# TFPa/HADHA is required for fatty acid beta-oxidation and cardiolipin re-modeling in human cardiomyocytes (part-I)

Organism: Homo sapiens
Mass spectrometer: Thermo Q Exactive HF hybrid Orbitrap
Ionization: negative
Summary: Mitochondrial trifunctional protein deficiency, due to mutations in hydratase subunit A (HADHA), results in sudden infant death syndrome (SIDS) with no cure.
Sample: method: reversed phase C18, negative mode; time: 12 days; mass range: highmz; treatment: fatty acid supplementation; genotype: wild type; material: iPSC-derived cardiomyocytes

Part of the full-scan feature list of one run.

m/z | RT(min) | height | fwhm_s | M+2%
1332.416 | 4.73 | 2.0e4 | 2 | -
1838.892 | 4.73 | 2.0e4 | 2 | -
1939.859 | 4.73 | 1.9e4 | 3 | -
1557.035 | 4.73 | 1.8e4 | 2 | -
1956.356 | 4.73 | 1.7e4 | 3 | -
1375.918 | 4.73 | 1.7e4 | 2 | -
1271.379 | 4.73 | 3.0e4 | 2 | -
1564.588 | 4.73 | 2.9e4 | 3 | -
1502.596 | 4.73 | 2.4e4 | 3 | -
1850.868 | 4.73 | 2.0e4 | 2 | -
1890.858 | 4.73 | 1.8e4 | 4 | -
1873.362 | 4.73 | 1.8e4 | 2 | -
1889.349 | 4.73 | 1.7e4 | 1 | -
1350.449 | 4.73 | 1.7e4 | 1 | -
1904.356 | 4.74 | 5.6e4 | 3 | -
1839.884 | 4.74 | 5.4e4 | 2 | -
1436.059 | 4.74 | 5.2e4 | 2 | 50
1510.615 | 4.74 | 4.2e4 | 2 | -
1527.618 | 4.74 | 3.9e4 | 2 | -
1489.606 | 4.74 | 3.8e4 | 2 | -
1498.609 | 4.74 | 2.8e4 | 2 | -
1937.355 | 4.74 | 2.6e4 | 3 | -
1486.116 | 4.74 | 2.4e4 | 2 | -
1385.436 | 4.74 | 2.0e4 | 3 | -
1717.038 | 4.74 | 1.8e4 | 3 | -
1505.604 | 4.74 | 1.8e4 | 1 | -
1546.538 | 4.74 | 1.7e4 | 2 | -
1622.048 | 4.74 | 8.9e4 | 3 | -
1552.582 | 4.74 | 7.0e4 | 3 | 22
1428.047 | 4.74 | 3.7e4 | 2 | 49
1906.851 | 4.74 | 2.9e4 | 3 | -
1489.595 | 4.74 | 2.6e4 | 3 | -
1942.337 | 4.74 | 2.6e4 | 3 | -
1462.105 | 4.74 | 2.6e4 | 3 | -
1863.381 | 4.74 | 2.4e4 | 2 | -
1881.874 | 4.74 | 2.3e4 | 2 | -
1608.044 | 4.74 | 2.2e4 | 3 | -
1851.379 | 4.74 | 2.1e4 | 2 | -
1940.861 | 4.74 | 2.0e4 | 3 | -
1398.938 | 4.74 | 1.9e4 | 3 | -
1535.107 | 4.74 | 1.9e4 | 2 | -
1451.059 | 4.74 | 1.8e4 | 4 | -
1958.346 | 4.74 | 1.7e4 | 3 | -
1487.121 | 4.74 | 7.4e4 | 2 | -
1527.114 | 4.74 | 6.8e4 | 3 | -
1550.592 | 4.74 | 2.6e4 | 3 | -
1563.593 | 4.74 | 2.6e4 | 3 | -
1538.571 | 4.74 | 2.5e4 | 2 | -
1575.578 | 4.74 | 2.4e4 | 2 | 52
1882.368 | 4.74 | 2.4e4 | 3 | -
1751.713 | 4.74 | 2.1e4 | 2 | -
1615.068 | 4.74 | 2.1e4 | 3 | -
1738.204 | 4.74 | 2.0e4 | 2 | -
1945.354 | 4.74 | 2.0e4 | 3 | -
1497.606 | 4.74 | 1.9e4 | 2 | -
1591.581 | 4.74 | 1.7e4 | 3 | -
1935.844 | 4.74 | 1.7e4 | 3 | -
1952.371 | 4.74 | 1.7e4 | 2 | 91
1610.099 | 4.74 | 1.0e5 | 2 | 57
1539.095 | 4.74 | 7.6e4 | 3 | -
1514.032 | 4.74 | 6.5e4 | 3 | -
1587.105 | 4.74 | 5.2e4 | 6 | -
1903.863 | 4.74 | 4.2e4 | 3 | -
1516.056 | 4.74 | 4.1e4 | 1 | -
1903.362 | 4.74 | 3.8e4 | 3 | -
1918.355 | 4.74 | 3.3e4 | 3 | -
1916.370 | 4.74 | 3.2e4 | 1 | -
1930.358 | 4.74 | 3.0e4 | 2 | -
1565.586 | 4.74 | 2.7e4 | 3 | -
1930.855 | 4.74 | 2.4e4 | 4 | -
1752.205 | 4.74 | 2.0e4 | 3 | -
1686.017 | 4.74 | 1.8e4 | 5 | -
1890.369 | 4.74 | 1.8e4 | 2 | -
1914.870 | 4.74 | 1.8e4 | 2 | -
1979.336 | 4.74 | 1.7e4 | 1 | 86
1450.838 | 4.74 | 1.6e4 | 2 | -
1692.039 | 4.75 | 5.7e4 | 3 | -
1586.091 | 4.75 | 2.3e4 | 2 | -
1716.037 | 4.75 | 2.2e4 | 4 | -
1634.102 | 4.75 | 1.8e4 | 2 | -
1534.108 | 4.75 | 1.8e4 | 5 | -
1718.046 | 4.75 | 1.7e4 | 2 | -
1486.075 | 4.75 | 1.7e4 | 1 | -
1941.855 | 4.75 | 1.7e4 | 4 | -
1690.021 | 4.75 | 1.7e4 | 1 | -
1666.116 | 4.75 | 2.6e4 | 2 | -
1484.090 | 4.75 | 2.2e4 | 4 | -
1956.850 | 4.75 | 2.0e4 | 3 | -
1962.354 | 4.75 | 1.9e4 | 1 | -
1967.332 | 4.75 | 1.8e4 | 5 | -
1330.267 | 4.75 | 1.7e4 | 2 | -
1981.846 | 4.75 | 1.6e4 | 2 | -
1482.076 | 4.76 | 4.5e4 | 2 | -
1496.089 | 4.76 | 1.1e5 | 2 | -
1649.069 | 4.76 | 5.2e4 | 2 | -
1667.119 | 4.76 | 2.5e4 | 4 | -
1966.333 | 4.76 | 2.4e4 | 4 | -
1331.269 | 4.76 | 2.4e4 | 3 | -
1474.053 | 4.76 | 2.2e4 | 1 | -
1505.133 | 4.76 | 2.0e4 | 2 | 55
